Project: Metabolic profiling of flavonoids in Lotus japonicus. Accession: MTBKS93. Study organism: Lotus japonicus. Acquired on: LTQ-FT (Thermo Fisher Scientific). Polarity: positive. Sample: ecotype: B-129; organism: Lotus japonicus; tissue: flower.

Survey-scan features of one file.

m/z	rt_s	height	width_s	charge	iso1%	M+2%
436.0856	824	1.3e4	23	-	-	-
665.2335	824	1.1e4	19	-	-	-
420.1112	824	9.4e3	16	-	-	-
379.8896	824	5.1e3	20	-	-	-
828.2776	828	3.7e4	11	-	-	-
669.1857	828	3.1e4	19	1	28	-
664.2144	828	5.8e3	46	-	-	-
203.0941	828	4.7e3	65	-	-	-
280.9194	828	3.1e3	35	-	-	-
365.1055	832	1.7e4	54	-	-	-
570.8375	832	5.1e3	65	-	-	-
250.2095	836	9.5e3	74	-	-	-
291.0834	836	7.5e3	19	-	-	-
405.4593	836	7.1e3	80	-	-	-
287.1615	840	1.2e4	16	-	-	-
782.2572	840	9.5e3	67	-	-	-
365.1053	844	1.5e4	15	-	-	-
235.1805	844	1.1e4	27	-	-	-
294.2638	844	9.3e3	27	-	-	-
267.2358	844	5.4e3	38	-	-	-
275.1099	844	5.3e3	15	-	-	-
524.1977	848	3.3e4	15	-	-	-
287.1617	848	1.5e4	20	-	-	-
374.5651	848	6.6e3	72	-	-	-
1121.7320	848	4.6e3	28	-	-	-
314.0869	848	3.5e3	24	-	-	-
291.0842	851	1.7e4	16	-	-	-
613.3210	851	8.5e3	80	-	-	-
391.2843	851	8.3e3	92	-	-	-
266.2326	855	2.6e4	35	-	-	-
266.2296	855	6.6e3	30	-	-	-
559.8641	855	5.7e3	88	-	-	-
333.1217	855	4.4e3	33	-	-	-
271.1880	860	1.5e4	33	-	-	-
235.1804	860	1.3e4	18	-	-	-
666.2302	860	1.1e4	27	-	-	-
671.1860	860	9.5e3	18	-	-	-
815.9908	860	5.7e3	18	-	-	-
1124.6408	864	3.6e4	200	-	-	-
562.3340	864	1.2e4	80	-	-	-
380.2233	864	4.3e3	31	-	-	-
570.3278	867	2.2e4	60	-	-	-
224.1856	867	6.9e3	37	-	-	-
381.0355	874	7.3e3	75	-	-	-
1103.6623	874	5.4e3	82	-	-	-
649.2194	877	3.7e4	19	-	-	-
235.1805	881	1.9e4	42	-	-	-
818.4128	881	8.2e3	76	-	-	-
266.2326	885	2.5e4	29	-	-	-
570.3142	889	5.0e3	29	-	-	-
1126.6413	889	4.2e3	20	-	-	-
1141.5791	889	3.9e3	31	-	-	-
559.8641	893	5.7e3	38	-	-	-
570.3278	897	2.5e4	30	-	-	-
540.9472	897	8.1e3	19	-	-	-
374.8919	897	6.4e3	88	-	-	-
559.3542	897	4.9e3	34	-	-	-
365.1054	901	1.1e4	39	-	-	-
266.2325	904	2.6e4	27	-	-	-
644.1973	908	1.6e4	31	-	-	-
374.5565	908	9.1e3	31	-	-	-
669.1855	912	3.1e4	27	-	-	-
685.1597	912	2.7e4	27	-	-	-
1124.6096	912	6.5e3	126	-	-	-
1121.7333	912	6.1e3	27	-	-	-
380.2247	915	6.2e3	73	-	-	-
664.2147	915	4.2e3	30	-	-	-
280.9190	915	4.2e3	43	-	-	-
551.3403	915	3.4e3	88	-	-	-
320.5960	920	1.6e4	27	-	-	-
492.1570	920	1.5e4	27	-	-	-
540.6130	920	9.8e3	85	-	-	-
1127.6918	920	8.0e3	172	-	-	-
320.5933	920	7.1e3	27	-	-	-
679.1390	923	2.8e4	15	-	-	-
321.0956	923	1.7e4	35	-	-	-
379.8841	923	7.2e3	53	3	84	-
405.2035	923	6.9e3	122	-	-	-
294.2607	923	4.8e3	27	-	-	-
250.2093	928	9.6e3	70	-	-	-
818.9141	928	6.4e3	74	-	-	-
305.1427	928	5.7e3	126	-	-	-
376.0335	930	1.4e4	27	-	-	-
609.2587	930	4.2e3	73	-	-	-
612.8196	934	1.6e4	53	-	-	-
300.1049	938	1.2e4	19	-	-	-
405.4588	938	8.9e3	88	-	-	-
280.9201	938	4.9e3	78	-	-	-
435.6554	942	1.2e4	27	-	-	-
551.8549	942	1.0e4	118	-	-	-
559.3546	942	4.3e3	27	-	-	-
203.0940	942	3.9e3	110	-	-	-
796.2730	946	2.7e4	15	-	-	-
1118.6806	946	8.2e3	78	-	-	-
207.1592	946	7.8e3	42	-	-	-
266.2326	950	2.8e4	85	-	-	-
814.9890	950	2.3e4	66	1	36	-
817.2021	950	1.8e4	15	-	-	-
1141.6175	950	1.5e4	42	-	-	-
812.9915	950	1.0e4	125	-	-	-
